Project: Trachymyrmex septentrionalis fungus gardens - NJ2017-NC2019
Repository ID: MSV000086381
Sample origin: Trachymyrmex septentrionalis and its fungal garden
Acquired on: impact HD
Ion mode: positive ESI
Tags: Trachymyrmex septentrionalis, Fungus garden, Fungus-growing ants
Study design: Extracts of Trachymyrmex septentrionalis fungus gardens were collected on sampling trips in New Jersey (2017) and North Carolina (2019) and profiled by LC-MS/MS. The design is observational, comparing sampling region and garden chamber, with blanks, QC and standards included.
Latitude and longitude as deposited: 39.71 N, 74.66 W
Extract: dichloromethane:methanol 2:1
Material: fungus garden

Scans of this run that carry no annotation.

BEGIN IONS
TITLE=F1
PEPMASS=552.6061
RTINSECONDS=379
268.2868 15
282.3034 23
296.3200 577
297.3238 126
300.3159 68
301.3181 17
534.5952 79
535.5991 36
550.6265 27
552.6066 999
END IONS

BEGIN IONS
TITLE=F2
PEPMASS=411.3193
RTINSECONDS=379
95.0569 92
119.0588 91
145.0784 99
173.0757 999
174.0797 139
175.0905 220
191.0882 928
192.0898 196
393.3078 220
411.3218 87
END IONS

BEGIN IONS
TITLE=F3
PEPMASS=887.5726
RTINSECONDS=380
473.2323 71
515.2404 252
516.2429 141
547.2720 87
575.2646 999
576.2684 433
577.2682 96
869.5618 84
885.5601 366
887.5732 554
END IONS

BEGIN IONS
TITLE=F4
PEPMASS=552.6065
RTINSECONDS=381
268.2870 13
282.3040 27
296.3200 555
297.3239 133
300.3153 65
324.3517 17
534.5945 80
535.5983 37
550.6262 29
552.6060 999
END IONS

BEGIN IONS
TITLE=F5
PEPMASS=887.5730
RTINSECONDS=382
473.2308 52
515.2413 250
516.2480 80
575.2645 999
576.2665 395
577.2695 61
869.5525 82
870.5654 53
885.5576 368
887.5718 408
END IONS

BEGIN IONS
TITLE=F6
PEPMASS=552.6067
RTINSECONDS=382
282.3033 22
296.3200 602
297.3238 129
300.3149 64
301.3178 12
324.3517 14
534.5955 88
535.5987 39
550.6254 34
552.6061 999
END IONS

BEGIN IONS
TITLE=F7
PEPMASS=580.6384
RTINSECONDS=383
268.2874 56
296.3201 167
297.3244 44
324.3533 171
325.3579 62
352.3847 66
368.3453 66
562.6284 77
563.6287 31
580.6378 999
END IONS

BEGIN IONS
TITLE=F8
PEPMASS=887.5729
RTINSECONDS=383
473.2297 70
515.2413 256
516.2437 93
547.2682 67
575.2645 999
576.2670 396
577.2693 73
870.5631 68
885.5563 342
887.5724 392
END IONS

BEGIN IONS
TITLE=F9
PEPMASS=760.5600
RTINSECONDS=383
184.0540 999
257.2117 104
272.2474 99
290.2374 120
411.3549 144
429.3663 110
603.5344 358
604.5367 140
619.5267 188
757.4904 131
END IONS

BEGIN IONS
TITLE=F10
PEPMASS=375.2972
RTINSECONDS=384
157.0786 355
195.0982 233
208.1072 242
209.1153 216
223.1315 323
235.1330 474
249.1499 715
250.1561 756
251.1651 420
375.2977 999
END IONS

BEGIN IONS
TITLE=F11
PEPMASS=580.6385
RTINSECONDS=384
268.2859 68
296.3199 179
297.3240 43
324.3535 181
325.3575 50
352.3866 59
368.3424 64
562.6257 63
563.6301 38
580.6384 999
END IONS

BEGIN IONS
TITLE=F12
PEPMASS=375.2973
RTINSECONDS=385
157.0790 502
195.0989 360
209.1147 384
223.1322 371
234.1245 183
235.1327 706
249.1493 835
250.1564 776
251.1639 465
375.2976 999
END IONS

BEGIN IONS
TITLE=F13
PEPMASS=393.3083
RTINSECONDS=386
157.0796 538
195.0989 369
209.1148 403
221.1157 242
223.1311 405
235.1328 563
249.1495 999
250.1559 819
251.1647 546
375.2970 818
END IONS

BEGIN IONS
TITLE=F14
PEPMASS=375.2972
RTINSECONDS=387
157.0795 407
195.0983 255
209.1154 434
221.1167 220
223.1330 297
235.1339 504
249.1496 855
250.1571 714
251.1635 493
375.2977 999
END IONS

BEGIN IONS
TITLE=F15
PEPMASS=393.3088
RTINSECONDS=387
157.0794 560
195.0982 356
209.1140 460
223.1313 360
234.1252 254
235.1323 630
249.1492 999
250.1561 842
251.1635 617
375.2964 858
END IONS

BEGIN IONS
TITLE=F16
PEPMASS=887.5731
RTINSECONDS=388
473.2288 93
515.2415 288
516.2463 122
547.2691 84
575.2640 999
576.2672 439
577.2698 72
869.5594 83
885.5594 394
887.5724 379
END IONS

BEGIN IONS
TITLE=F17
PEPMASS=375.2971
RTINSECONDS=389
157.0792 477
195.0991 358
209.1149 488
223.1315 324
234.1243 262
235.1332 817
249.1491 909
250.1566 798
251.1634 526
375.2971 999
END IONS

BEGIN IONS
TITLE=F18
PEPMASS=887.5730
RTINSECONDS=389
473.2322 76
515.2414 286
516.2458 110
547.2689 68
575.2641 999
576.2675 438
577.2717 112
869.5629 93
885.5573 447
887.5714 451
END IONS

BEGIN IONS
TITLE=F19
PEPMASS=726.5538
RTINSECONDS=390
95.0553 196
159.0940 191
184.0538 999
257.2115 224
259.1545 429
274.2418 487
275.2285 231
546.4843 211
723.4622 251
724.4761 179
END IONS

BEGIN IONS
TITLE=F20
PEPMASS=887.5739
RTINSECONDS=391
473.2313 75
515.2404 315
516.2431 89
547.2697 60
575.2645 999
576.2677 439
577.2693 89
869.5629 64
885.5585 386
887.5704 406
END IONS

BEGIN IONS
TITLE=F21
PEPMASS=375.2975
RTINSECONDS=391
142.0530 98
149.1111 123
157.0798 999
158.0825 94
159.0952 533
171.0959 124
197.1123 90
209.1149 97
250.1560 109
375.2990 135
END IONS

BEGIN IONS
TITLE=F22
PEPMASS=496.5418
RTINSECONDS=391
240.2541 113
268.2872 248
271.1168 38
272.2821 25
296.3206 128
297.3228 23
478.5344 55
493.4298 22
494.5631 999
496.5426 619
END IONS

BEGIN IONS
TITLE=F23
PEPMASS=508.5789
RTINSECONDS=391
254.2709 33
256.2516 18
256.2863 20
282.3022 16
283.2493 27
284.3190 25
296.3204 44
319.2105 16
505.4215 27
508.5786 999
END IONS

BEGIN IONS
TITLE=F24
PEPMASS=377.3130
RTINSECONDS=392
142.0537 72
149.1104 90
157.0794 999
158.0833 118
159.0954 550
171.0965 101
183.0971 76
252.1720 87
253.1802 72
377.3128 559
END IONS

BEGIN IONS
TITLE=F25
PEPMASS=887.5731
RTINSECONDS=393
473.2281 59
515.2418 295
516.2449 115
547.2699 66
575.2641 999
576.2676 422
577.2706 88
869.5627 76
885.5587 389
887.5725 404
END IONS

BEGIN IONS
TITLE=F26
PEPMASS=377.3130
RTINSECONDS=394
107.0582 106
149.1105 107
157.0796 999
158.0836 133
159.0951 511
197.1141 107
211.1299 89
251.1642 114
252.1742 116
377.3120 621
END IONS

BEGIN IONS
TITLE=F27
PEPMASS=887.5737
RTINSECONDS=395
473.2294 79
515.2418 284
516.2433 117
547.2689 83
575.2639 999
576.2681 413
577.2700 71
869.5632 61
885.5574 413
887.5714 374
END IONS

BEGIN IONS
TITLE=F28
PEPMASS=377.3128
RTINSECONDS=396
149.1097 132
157.0789 999
158.0827 138
159.0948 576
171.0958 110
183.0972 124
211.1299 91
251.1636 97
252.1717 122
377.3124 610
END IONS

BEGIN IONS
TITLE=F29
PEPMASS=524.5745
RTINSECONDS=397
268.2869 336
269.2907 70
272.2820 38
296.3196 320
297.3231 79
300.3141 37
506.5634 96
507.5661 37
522.5941 685
524.5742 999
END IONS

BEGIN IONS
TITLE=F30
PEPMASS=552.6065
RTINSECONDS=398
268.2877 13
282.3035 25
296.3201 588
297.3235 132
300.3149 62
324.3531 14
534.5953 86
535.5993 35
550.6262 34
552.6063 999
END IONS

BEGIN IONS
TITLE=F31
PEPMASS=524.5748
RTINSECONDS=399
268.2869 350
269.2904 62
272.2820 32
296.3203 314
297.3237 70
300.3154 37
506.5633 88
507.5670 33
522.5947 668
524.5745 999
END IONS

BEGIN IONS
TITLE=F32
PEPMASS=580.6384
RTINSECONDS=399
268.2867 64
296.3198 174
297.3230 37
300.3167 24
324.3530 175
325.3558 38
352.3862 62
562.6270 72
563.6321 30
580.6382 999
END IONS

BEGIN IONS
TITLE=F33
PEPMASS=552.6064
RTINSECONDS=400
268.2867 15
282.3031 23
296.3199 607
297.3233 134
300.3149 63
324.3541 14
534.5958 91
535.5986 37
550.6268 36
552.6063 999
END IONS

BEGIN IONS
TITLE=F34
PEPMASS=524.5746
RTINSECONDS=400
268.2869 339
269.2903 74
272.2815 33
296.3200 349
297.3234 83
300.3158 37
506.5630 94
507.5659 43
522.5952 712
524.5745 999
END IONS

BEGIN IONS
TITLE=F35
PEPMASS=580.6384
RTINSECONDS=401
268.2874 65
296.3195 174
297.3218 34
324.3523 179
325.3558 46
352.3860 73
562.6281 68
563.6310 31
578.6273 25
580.6382 999
END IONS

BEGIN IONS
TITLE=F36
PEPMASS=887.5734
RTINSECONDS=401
473.2314 74
515.2411 273
516.2445 114
547.2714 65
575.2648 999
576.2665 400
577.2718 101
869.5629 75
885.5582 626
887.5718 477
END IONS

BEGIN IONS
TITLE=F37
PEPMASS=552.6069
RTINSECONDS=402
268.2875 13
282.3033 25
296.3201 606
297.3236 134
300.3152 64
301.3181 16
534.5955 85
535.5984 36
550.6269 35
552.6063 999
END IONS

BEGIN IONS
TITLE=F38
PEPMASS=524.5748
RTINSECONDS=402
268.2867 336
269.2908 69
272.2817 42
296.3198 344
297.3235 88
300.3148 37
506.5636 89
507.5673 39
522.5948 679
524.5746 999
END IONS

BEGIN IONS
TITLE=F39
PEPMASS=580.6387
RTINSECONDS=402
268.2865 73
296.3196 173
297.3239 35
324.3524 192
325.3574 38
352.3853 65
562.6264 72
563.6296 38
578.6252 24
580.6378 999
END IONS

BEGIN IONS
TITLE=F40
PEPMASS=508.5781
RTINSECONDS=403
109.0728 11
254.2696 37
256.2496 33
256.2839 12
268.2881 10
284.3197 20
296.3205 28
492.5453 9
506.5567 11
508.5776 999
END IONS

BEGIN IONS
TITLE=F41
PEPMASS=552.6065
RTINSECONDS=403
282.3029 26
296.3201 581
297.3236 129
298.3276 13
300.3149 67
301.3187 13
534.5957 87
535.5995 40
550.6263 32
552.6063 999
END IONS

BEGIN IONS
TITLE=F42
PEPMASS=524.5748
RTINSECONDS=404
268.2871 342
269.2908 70
272.2818 39
296.3200 356
297.3232 77
300.3145 39
506.5641 84
507.5694 37
522.5949 709
524.5747 999
END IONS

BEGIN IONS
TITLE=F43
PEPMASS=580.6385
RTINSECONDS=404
268.2872 73
296.3196 183
297.3239 44
300.3146 24
324.3525 179
325.3558 43
352.3867 66
562.6276 70
563.6307 34
580.6385 999
END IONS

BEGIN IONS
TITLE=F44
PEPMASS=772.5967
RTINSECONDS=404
184.0541 243
257.2124 254
274.2408 299
275.2249 606
292.2522 515
300.2786 999
301.2827 217
574.5186 489
575.5216 198
592.5298 345
END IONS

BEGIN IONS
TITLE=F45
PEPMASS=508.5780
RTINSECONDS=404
109.0739 12
121.0756 12
254.2701 29
256.2480 25
256.2828 14
284.2817 20
284.3194 25
296.3176 43
492.5415 14
508.5782 999
END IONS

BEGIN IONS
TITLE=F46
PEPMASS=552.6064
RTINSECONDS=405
282.3037 23
296.3202 568
297.3236 133
300.3153 59
301.3185 15
324.3527 14
534.5952 80
535.5984 38
550.6258 34
552.6064 999
END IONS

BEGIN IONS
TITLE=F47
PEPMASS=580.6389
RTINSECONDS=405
268.2872 69
296.3199 169
297.3225 37
324.3528 173
325.3570 48
328.3476 23
352.3856 64
562.6272 79
563.6318 39
580.6382 999
END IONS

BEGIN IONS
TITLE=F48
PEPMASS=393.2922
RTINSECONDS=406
95.0570 60
109.0740 65
133.0764 73
145.0809 59
148.9999 999
159.0957 76
209.1124 65
223.1308 59
267.1631 68
393.2918 414
END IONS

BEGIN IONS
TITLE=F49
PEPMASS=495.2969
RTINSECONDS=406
240.2533 138
241.2572 20
244.2496 16
268.2882 197
269.2910 34
272.2832 27
296.3203 110
297.3244 25
478.5315 61
495.2971 999
END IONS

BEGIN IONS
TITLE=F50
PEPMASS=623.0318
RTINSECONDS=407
331.9445 94
393.9637 204
413.9702 124
415.9658 128
455.9822 148
475.9897 208
477.9857 388
540.0037 918
558.0154 299
623.0306 999
END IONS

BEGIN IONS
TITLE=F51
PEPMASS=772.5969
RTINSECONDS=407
184.0538 435
257.2122 269
274.2407 307
275.2241 586
292.2520 570
300.2786 999
301.2820 203
574.5186 498
575.5223 202
592.5291 398
END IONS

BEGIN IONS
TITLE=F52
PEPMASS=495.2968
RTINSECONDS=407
240.2547 164
268.2876 287
269.2903 66
270.3013 20
272.2822 33
296.3196 166
297.3225 25
478.5298 95
479.5347 22
495.2969 999
END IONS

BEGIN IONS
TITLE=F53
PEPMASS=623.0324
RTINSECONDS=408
393.9636 160
413.9702 119
415.9662 100
455.9845 156
475.9894 165
477.9857 322
540.0039 864
541.0084 100
558.0148 273
623.0312 999
END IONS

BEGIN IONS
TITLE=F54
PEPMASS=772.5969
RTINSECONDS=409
184.0535 720
257.2127 250
274.2402 368
275.2250 624
280.2521 174
292.2526 497
300.2785 999
574.5192 417
592.5289 382
593.5290 187
END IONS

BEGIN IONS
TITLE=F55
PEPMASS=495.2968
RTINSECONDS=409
240.2536 445
241.2576 90
268.2871 999
269.2904 165
272.2816 112
296.3203 594
297.3258 119
478.5305 252
479.5303 111
495.2971 488
END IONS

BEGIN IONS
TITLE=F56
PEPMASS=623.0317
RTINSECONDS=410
331.9453 111
393.9645 200
413.9721 127
415.9683 122
455.9827 178
475.9897 216
477.9857 342
540.0039 929
558.0150 295
623.0312 999
END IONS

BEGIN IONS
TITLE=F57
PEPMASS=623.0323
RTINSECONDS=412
331.9449 85
393.9638 195
413.9697 118
415.9670 118
455.9814 187
475.9894 224
477.9849 329
540.0034 900
558.0151 284
623.0317 999
END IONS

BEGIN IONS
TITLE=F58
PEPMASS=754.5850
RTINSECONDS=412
145.0770 236
245.2114 318
257.2144 500
274.2401 788
275.2241 999
292.2524 471
300.2783 251
556.5084 457
574.5170 543
575.5209 322
END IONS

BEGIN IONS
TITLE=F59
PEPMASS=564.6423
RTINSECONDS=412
254.2709 11
267.2561 77
268.2620 16
296.3199 25
300.3161 21
310.3361 15
352.3847 16
561.4371 11
562.6234 16
564.6431 999
END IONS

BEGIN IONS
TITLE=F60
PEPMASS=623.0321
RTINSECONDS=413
331.9432 113
393.9640 209
413.9708 120
415.9666 123
455.9825 177
475.9898 217
477.9859 319
540.0040 913
558.0149 266
623.0320 999
END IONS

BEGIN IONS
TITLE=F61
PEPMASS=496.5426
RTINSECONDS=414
240.2541 125
241.2569 25
268.2870 216
269.2895 52
272.2813 30
296.3202 149
478.5312 56
479.5338 23
494.5621 999
496.5423 525
END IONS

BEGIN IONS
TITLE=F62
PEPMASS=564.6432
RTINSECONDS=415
267.2538 73
268.2582 11
282.3049 15
284.3217 12
296.3205 24
300.3167 16
310.3360 14
548.6112 14
562.6224 18
564.6434 999
END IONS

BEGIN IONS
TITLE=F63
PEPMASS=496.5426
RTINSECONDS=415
240.2527 141
241.2569 32
268.2866 248
269.2888 54
272.2827 29
296.3200 142
297.3241 22
478.5299 67
494.5627 999
496.5421 569
END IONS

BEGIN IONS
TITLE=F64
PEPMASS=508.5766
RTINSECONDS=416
254.2671 19
256.2509 42
256.2872 14
268.2886 11
284.2836 24
284.3191 16
296.3220 37
492.5557 11
505.4228 15
508.5757 999
END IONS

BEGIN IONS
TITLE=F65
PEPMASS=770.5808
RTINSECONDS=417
181.1385 183
278.2347 384
290.2365 999
291.2334 245
300.2783 196
308.2462 359
376.3141 198
572.5023 320
590.5140 630
591.5178 344
END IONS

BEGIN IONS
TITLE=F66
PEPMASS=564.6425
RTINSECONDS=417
267.2547 73
268.2556 13
282.3070 11
296.3180 20
300.3136 26
352.3814 11
561.4086 15
562.4170 11
562.6241 14
564.6428 999
END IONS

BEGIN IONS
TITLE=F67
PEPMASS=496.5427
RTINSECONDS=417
240.2538 145
241.2577 23
268.2872 245
269.2896 55
272.2800 23
296.3197 109
297.3223 46
478.5302 74
494.5632 999
496.5419 629
END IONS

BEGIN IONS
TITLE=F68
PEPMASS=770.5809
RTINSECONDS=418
181.1398 186
184.0535 184
278.2361 430
290.2352 999
291.2337 175
300.2790 170
308.2489 241
572.5013 226
590.5140 584
591.5117 237
END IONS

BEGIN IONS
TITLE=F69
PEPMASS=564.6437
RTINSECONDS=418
267.2562 81
268.2568 12
296.3217 14
300.3169 10
310.3047 12
310.3337 12
561.4041 19
562.4316 13
562.6282 15
564.6436 999
END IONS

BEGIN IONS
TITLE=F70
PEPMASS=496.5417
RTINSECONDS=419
240.2537 149
244.2490 25
268.2871 231
269.2906 41
272.2823 24
296.3195 141
478.5306 91
479.5398 33
494.5626 999
496.5423 629
END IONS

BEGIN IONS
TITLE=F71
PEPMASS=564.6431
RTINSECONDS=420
151.0891 16
177.0345 19
254.2721 12
267.2549 69
282.3026 12
296.3204 20
375.2451 27
561.4106 19
562.4141 24
564.6430 999
END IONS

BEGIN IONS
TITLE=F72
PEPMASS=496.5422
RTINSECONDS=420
240.2545 141
241.2579 27
268.2877 250
269.2913 53
296.3193 131
297.3236 32
478.5311 52
479.5362 29
494.5633 999
496.5427 560
END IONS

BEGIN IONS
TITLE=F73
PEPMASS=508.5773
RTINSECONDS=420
254.2703 43
256.2496 40
256.2866 21
284.2827 26
284.3207 26
296.3187 41
469.3599 80
470.3593 23
492.5431 17
508.5766 999
END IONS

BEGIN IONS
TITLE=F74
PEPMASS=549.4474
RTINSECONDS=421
268.2872 20
282.3038 41
296.3201 999
297.3236 136
300.3154 98
534.5959 165
535.5983 39
549.4469 36
END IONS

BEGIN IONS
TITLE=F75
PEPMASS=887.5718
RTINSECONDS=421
473.2275 42
515.2410 205
516.2449 68
547.2714 67
575.2645 679
576.2670 280
577.2700 66
869.5616 52
885.5571 999
887.5696 510
END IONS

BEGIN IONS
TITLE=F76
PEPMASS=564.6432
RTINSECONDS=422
123.0914 20
145.0049 29
151.0896 54
177.0344 59
267.2553 68
296.3206 23
375.2449 89
376.2472 17
561.4080 16
564.6433 999
END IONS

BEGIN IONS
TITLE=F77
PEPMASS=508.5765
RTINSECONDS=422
254.2698 30
256.2498 56
256.2838 24
282.3040 16
284.2838 31
284.3141 16
296.3200 50
469.3626 47
492.5442 14
508.5765 999
END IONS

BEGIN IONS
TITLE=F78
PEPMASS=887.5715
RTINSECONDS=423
473.2295 49
515.2420 194
516.2460 73
547.2687 70
575.2642 613
576.2679 260
577.2700 49
869.5627 51
885.5575 999
887.5699 512
END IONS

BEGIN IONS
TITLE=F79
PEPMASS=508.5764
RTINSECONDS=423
254.2693 36
256.2512 44
256.2876 17
282.3034 17
284.2815 28
284.3190 20
296.3201 40
469.3606 50
492.5501 17
508.5767 999
END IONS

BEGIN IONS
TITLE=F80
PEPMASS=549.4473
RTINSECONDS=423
268.2867 23
282.3035 41
296.3200 999
297.3232 126
300.3150 98
324.3536 22
534.5957 159
535.5993 46
549.4471 24
END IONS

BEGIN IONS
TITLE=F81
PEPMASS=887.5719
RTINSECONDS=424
473.2301 34
515.2424 178
516.2460 61
547.2689 55
575.2643 546
576.2673 218
577.2709 50
869.5604 43
885.5576 999
887.5699 501
END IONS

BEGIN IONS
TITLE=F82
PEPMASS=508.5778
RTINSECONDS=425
254.2704 58
256.2506 47
256.2868 17
268.2885 15
284.2807 25
284.3162 17
296.3195 37
469.3607 54
505.4199 15
508.5770 999
END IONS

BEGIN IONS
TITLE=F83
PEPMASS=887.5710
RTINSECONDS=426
515.2419 128
516.2441 45
547.2689 57
575.2646 475
576.2670 188
577.2689 35
593.2752 32
869.5616 37
885.5571 999
887.5695 513
END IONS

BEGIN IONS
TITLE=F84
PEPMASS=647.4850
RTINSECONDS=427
177.0335 107
313.2602 47
335.2089 97
391.2437 44
515.3296 59
644.4490 45
644.4932 56
645.4128 97
645.4706 202
647.4855 999
END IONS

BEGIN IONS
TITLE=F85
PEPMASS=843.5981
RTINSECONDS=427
184.0546 78
545.3440 130
547.3601 90
711.4483 110
713.4651 100
714.4683 68
715.4714 74
840.5916 144
841.5838 851
843.5978 999
END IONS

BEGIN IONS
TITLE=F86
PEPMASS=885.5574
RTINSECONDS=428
515.2427 108
516.2455 39
547.2704 57
575.2643 386
576.2683 135
593.2749 34
825.5341 32
827.5493 32
869.5587 30
885.5569 999
END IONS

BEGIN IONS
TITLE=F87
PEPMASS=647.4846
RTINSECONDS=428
177.0348 59
313.2650 35
335.2115 91
389.2278 26
391.2395 49
392.2427 25
644.4580 43
645.4114 50
645.4695 166
647.4850 999
END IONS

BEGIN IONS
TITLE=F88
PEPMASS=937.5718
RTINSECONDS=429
554.2512 268
609.2705 390
625.2694 143
640.2914 252
695.3146 248
917.5381 140
918.5598 133
934.5653 225
935.5563 390
937.5719 999
END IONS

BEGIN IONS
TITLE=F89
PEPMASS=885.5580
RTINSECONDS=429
515.2427 86
516.2460 32
547.2679 54
575.2656 310
576.2670 102
593.2739 36
825.5378 29
826.5392 27
827.5508 32
885.5581 999
END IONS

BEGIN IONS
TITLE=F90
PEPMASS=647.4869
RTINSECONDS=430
177.0355 65
181.0641 24
313.2700 29
333.1929 19
335.2097 116
336.2113 29
391.2376 71
644.4601 69
645.4708 155
647.4875 999
END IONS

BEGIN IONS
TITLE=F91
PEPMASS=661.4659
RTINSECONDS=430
95.0573 56
177.0346 323
489.3492 98
490.3558 71
563.3920 190
564.3907 56
658.4953 95
659.4753 133
659.5096 143
661.4649 999
END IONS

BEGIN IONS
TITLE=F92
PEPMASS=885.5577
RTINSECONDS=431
515.2401 42
516.2458 19
547.2695 48
548.2692 21
575.2645 232
576.2663 84
593.2734 38
825.5356 22
827.5537 39
885.5571 999
END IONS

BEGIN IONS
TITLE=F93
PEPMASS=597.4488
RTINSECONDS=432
282.3053 41
352.3843 38
487.3738 46
594.2835 66
594.4825 35
594.6199 240
595.4366 54
595.6173 142
595.6524 93
597.4470 999
END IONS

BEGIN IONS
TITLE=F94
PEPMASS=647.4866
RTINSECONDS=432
177.0343 61
184.0519 42
313.2607 40
335.2095 147
391.2354 63
433.3061 47
504.3742 43
644.4561 143
645.4701 382
647.4866 999
END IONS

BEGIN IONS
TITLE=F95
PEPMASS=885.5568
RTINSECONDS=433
515.2421 31
547.2697 44
575.2639 174
576.2693 79
593.2755 28
825.5359 29
827.5519 23
828.5502 16
883.6248 18
885.5563 999
END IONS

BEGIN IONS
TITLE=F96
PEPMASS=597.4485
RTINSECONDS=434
267.2554 120
295.2867 79
411.3570 86
439.1986 70
576.6439 77
594.6292 350
594.6453 344
595.6261 175
595.6539 218
597.4483 999
END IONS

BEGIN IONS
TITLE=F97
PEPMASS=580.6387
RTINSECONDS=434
268.2871 83
296.3200 214
297.3240 44
324.3527 203
325.3570 44
352.3853 79
562.6274 80
563.6321 38
578.6573 31
580.6382 999
END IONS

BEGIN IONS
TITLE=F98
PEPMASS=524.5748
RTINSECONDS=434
268.2871 365
269.2902 75
272.2829 36
296.3200 341
297.3233 77
300.3152 35
506.5628 102
507.5670 40
522.5948 735
524.5742 999
END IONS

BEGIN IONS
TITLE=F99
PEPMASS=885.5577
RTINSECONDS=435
515.2420 21
547.2684 38
575.2638 125
576.2667 47
593.2713 24
825.5331 27
826.5398 20
827.5508 29
828.5556 16
885.5572 999
END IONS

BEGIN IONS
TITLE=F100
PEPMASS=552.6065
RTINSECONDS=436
268.2868 15
282.3041 25
296.3200 607
297.3235 132
300.3150 65
301.3194 14
534.5959 93
535.5988 40
550.6269 43
552.6065 999
END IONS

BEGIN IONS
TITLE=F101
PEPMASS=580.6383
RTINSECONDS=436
268.2868 68
296.3200 168
297.3241 35
324.3532 168
325.3557 41
352.3852 67
562.6276 68
563.6314 34
578.6586 28
580.6382 999
END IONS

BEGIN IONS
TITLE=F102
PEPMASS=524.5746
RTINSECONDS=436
268.2868 314
269.2906 70
272.2812 31
296.3200 322
297.3232 74
300.3149 33
506.5638 88
507.5669 39
522.5948 679
524.5745 999
END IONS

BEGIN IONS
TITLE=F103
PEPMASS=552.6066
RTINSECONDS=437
268.2873 15
282.3036 26
296.3203 601
297.3235 140
300.3153 65
301.3185 14
534.5959 88
535.5995 39
550.6268 43
552.6068 999
END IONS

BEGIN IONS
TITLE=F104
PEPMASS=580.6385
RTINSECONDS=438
268.2872 68
296.3199 162
297.3232 40
324.3530 165
325.3573 41
352.3860 68
562.6276 73
563.6306 36
578.6556 26
580.6379 999
END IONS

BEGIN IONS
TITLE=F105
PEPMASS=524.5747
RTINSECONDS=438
268.2871 347
269.2905 73
272.2812 31
296.3198 347
297.3233 77
300.3146 33
506.5636 95
507.5659 43
522.5947 694
524.5741 999
END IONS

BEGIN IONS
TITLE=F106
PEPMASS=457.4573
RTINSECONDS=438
67.0206 140
81.0386 304
83.0550 205
95.0565 999
97.0726 272
109.0736 518
113.0689 208
123.0921 409
403.4229 277
411.3551 135
END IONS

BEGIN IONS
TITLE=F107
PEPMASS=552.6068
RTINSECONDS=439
268.2873 14
282.3039 27
296.3203 578
297.3236 130
300.3155 64
324.3533 14
534.5962 85
535.5992 37
550.6268 42
552.6066 999
END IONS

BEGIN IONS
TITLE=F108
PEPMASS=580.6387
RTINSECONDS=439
268.2870 69
296.3199 180
297.3233 44
324.3526 184
325.3568 45
352.3857 68
562.6269 70
563.6302 36
578.6559 28
580.6382 999
END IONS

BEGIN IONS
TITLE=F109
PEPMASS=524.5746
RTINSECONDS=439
268.2872 360
269.2903 72
272.2822 38
296.3203 310
297.3240 83
300.3148 31
506.5636 94
507.5675 42
522.5950 687
524.5745 999
END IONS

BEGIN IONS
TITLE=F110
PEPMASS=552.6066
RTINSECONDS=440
282.3037 24
296.3201 592
297.3236 134
300.3155 66
301.3193 14
324.3534 14
534.5959 87
535.5993 38
550.6270 43
552.6066 999
END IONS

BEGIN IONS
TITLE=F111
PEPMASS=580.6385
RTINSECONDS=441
268.2869 76
296.3202 164
297.3236 40
324.3531 183
325.3563 44
352.3854 67
562.6279 72
563.6307 36
578.6566 28
580.6385 999
END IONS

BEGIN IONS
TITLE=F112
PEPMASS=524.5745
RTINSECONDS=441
268.2870 340
269.2905 73
272.2825 39
296.3200 331
297.3239 81
300.3152 37
506.5630 87
507.5676 39
522.5948 678
524.5745 999
END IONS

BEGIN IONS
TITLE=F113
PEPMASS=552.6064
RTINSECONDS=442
268.2868 14
282.3036 24
296.3200 611
297.3233 139
300.3150 65
324.3521 15
534.5952 92
535.5978 39
550.6260 45
552.6064 999
END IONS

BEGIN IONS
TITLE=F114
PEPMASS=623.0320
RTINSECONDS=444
331.9449 138
393.9637 245
413.9710 160
415.9671 147
455.9833 190
475.9885 236
477.9843 345
540.0039 967
558.0140 288
623.0316 999
END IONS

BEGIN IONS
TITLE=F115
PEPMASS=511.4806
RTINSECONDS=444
95.0562 63
121.0748 148
135.0924 119
149.1091 78
254.2694 51
415.4231 119
416.4291 58
433.4337 60
508.5780 999
509.5818 562
END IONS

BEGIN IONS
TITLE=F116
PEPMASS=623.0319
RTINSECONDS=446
393.9644 186
413.9703 128
415.9674 125
455.9826 164
475.9907 175
477.9852 322
540.0038 860
558.0157 241
621.4507 124
623.0312 999
END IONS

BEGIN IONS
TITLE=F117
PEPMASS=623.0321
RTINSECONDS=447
331.9434 109
393.9647 209
413.9699 139
415.9677 112
455.9817 177
475.9892 200
477.9857 375
540.0043 842
558.0141 295
623.0312 999
END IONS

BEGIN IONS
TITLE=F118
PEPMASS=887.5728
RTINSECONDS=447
515.2419 116
547.2669 345
548.2711 140
575.2648 999
576.2665 437
577.2722 109
593.2772 69
827.5474 75
885.5563 979
887.5704 757
END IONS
